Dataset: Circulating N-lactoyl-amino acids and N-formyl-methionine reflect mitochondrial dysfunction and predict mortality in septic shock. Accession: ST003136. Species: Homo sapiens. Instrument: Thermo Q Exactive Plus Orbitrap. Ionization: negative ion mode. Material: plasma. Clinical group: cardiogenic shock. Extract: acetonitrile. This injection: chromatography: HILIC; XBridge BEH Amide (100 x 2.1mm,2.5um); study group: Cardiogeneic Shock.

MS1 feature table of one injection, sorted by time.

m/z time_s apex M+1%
368.920 864 1.3e4 -
84.021 864 1.1e4 -
143.991 865 2.2e4 -
306.925 865 2.2e4 -
143.046 867 1.7e4 -
182.013 867 1.2e4 -
355.978 867 1.2e4 -
391.909 868 2.1e4 -
148.973 868 1.8e4 -
188.998 868 1.5e4 -
418.967 868 1.5e4 -
141.011 868 1.4e4 -
176.843 868 1.3e4 -
141.092 868 1.3e4 -
154.995 868 1.2e4 -
147.012 868 1.1e4 -
352.938 869 2.2e4 -
412.993 869 1.5e4 -
308.954 869 1.1e4 -
155.071 869 1.1e4 -
433.014 871 1.4e4 -
302.948 872 1.8e4 -
344.958 872 1.7e4 -
346.879 873 1.3e4 -
158.970 874 1.8e4 -
522.887 876 1.6e4 -
82.030 876 1.4e4 -
155.009 877 1.3e4 -
116.934 878 1.9e4 -
374.920 878 1.1e4 -
236.871 880 1.8e4 -
162.056 880 1.4e4 -
162.893 880 1.2e4 -
270.943 881 2.0e4 -
275.880 881 1.3e4 -
116.925 882 2.2e4 -
239.872 882 2.1e4 -
371.868 882 2.0e4 -
177.129 884 1.5e4 -
384.971 884 1.3e4 -
